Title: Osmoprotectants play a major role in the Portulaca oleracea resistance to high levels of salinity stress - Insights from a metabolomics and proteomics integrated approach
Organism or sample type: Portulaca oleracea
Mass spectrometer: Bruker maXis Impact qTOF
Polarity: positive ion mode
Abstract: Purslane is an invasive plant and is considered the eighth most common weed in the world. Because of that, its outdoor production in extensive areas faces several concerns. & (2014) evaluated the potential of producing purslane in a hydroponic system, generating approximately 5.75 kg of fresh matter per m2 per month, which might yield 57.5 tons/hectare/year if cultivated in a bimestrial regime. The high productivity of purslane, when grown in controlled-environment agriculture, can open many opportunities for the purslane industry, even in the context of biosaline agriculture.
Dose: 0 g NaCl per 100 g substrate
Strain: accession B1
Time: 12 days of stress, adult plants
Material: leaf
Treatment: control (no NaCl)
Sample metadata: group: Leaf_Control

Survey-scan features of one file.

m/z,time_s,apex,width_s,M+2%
971.791,946,1.0e3,14,-
693.501,946,7.9e2,7,-
797.587,946,1.1e3,31,-
729.601,947,1.7e3,25,-
988.769,947,1.4e3,13,-
708.671,947,1.3e3,36,-
623.036,947,9.4e2,48,-
713.627,948,1.4e3,30,-
850.845,948,1.4e3,59,-
972.792,948,8.0e2,12,-
810.086,948,9.1e2,29,-
360.326,948,8.4e2,13,-
821.751,949,1.4e3,35,-
968.842,949,1.1e3,15,-
897.149,949,1.1e3,38,-
855.962,949,1.1e3,9,-
839.109,949,1.0e3,16,-
1521.985,949,9.4e2,26,-
417.266,949,8.0e2,4,-
987.764,950,1.5e3,14,-
867.628,950,1.2e3,43,-
730.605,950,1.1e3,28,-
341.308,950,1.0e3,3,-
687.610,950,7.9e2,5,-
436.281,950,1.3e3,18,-
433.335,950,1.0e3,22,-
829.673,950,8.6e2,8,-
782.730,951,1.5e3,31,-
470.336,951,9.2e2,9,-
855.626,951,8.7e2,4,-
395.370,951,1.5e3,28,-
868.128,951,1.3e3,27,-
368.430,952,8.6e2,4,-
797.920,952,8.5e2,10,-
523.868,952,8.4e2,19,-
783.733,952,1.1e3,31,-
884.777,953,1.4e3,18,-
959.892,953,1.0e3,20,-
388.257,953,9.4e2,9,-
803.655,953,8.8e2,11,-
719.861,953,8.6e2,4,-
489.810,954,1.5e3,4,-
471.800,954,1.2e3,21,-
926.171,954,1.0e3,66,-
924.804,954,1.0e3,10,-
700.848,954,9.8e2,15,-
535.549,954,8.9e2,3,-
593.625,954,8.0e2,4,-
838.607,954,1.1e3,9,-
894.323,954,9.2e2,4,-
522.603,955,8.9e2,5,-
979.819,955,8.0e2,6,-
356.911,956,9.7e2,4,-
356.913,956,1.2e3,149,-
441.305,956,9.6e2,6,-
1038.883,956,8.0e2,5,-
958.889,957,1.4e3,17,-
720.196,957,1.2e3,30,-
1013.235,957,1.1e3,23,-
954.692,957,9.8e2,42,-
778.239,957,9.5e2,17,-
822.595,958,9.8e2,10,-
897.149,958,8.4e2,16,-
344.231,958,8.1e2,6,-
752.640,958,8.1e2,7,-
1008.906,959,1.0e3,14,-
623.039,959,7.9e2,6,-
778.573,959,8.2e2,11,-
960.889,959,7.8e2,3,-
759.227,960,1.3e3,132,-
550.563,960,8.2e2,4,-
325.203,960,1.4e3,14,-
791.593,961,1.7e3,13,-
784.658,961,8.7e2,9,-
829.677,961,8.5e2,7,-
417.269,961,7.8e2,6,-
838.606,961,1.1e3,4,-
1313.057,961,8.1e2,6,-
1041.754,961,8.0e2,6,-
308.197,962,1.0e3,5,-
955.193,962,1.0e3,49,-
805.611,962,1.5e3,12,-
777.903,962,1.1e3,9,-
751.543,962,8.7e2,26,-
794.691,963,1.5e3,11,-
816.933,963,1.1e3,23,-
767.062,963,9.6e2,6,-
1314.057,963,9.5e2,4,-
535.550,963,8.1e2,8,-
767.359,963,8.0e2,7,-
804.584,964,1.6e3,13,-
821.592,964,1.5e3,11,-
855.959,964,8.2e2,6,-
800.663,964,1.3e3,10,-
681.499,964,1.1e3,26,-
758.228,965,8.0e2,2,-
482.409,965,9.1e2,20,-
836.282,965,8.6e2,9,-
806.615,966,1.1e3,11,-
809.749,966,1.3e3,38,-
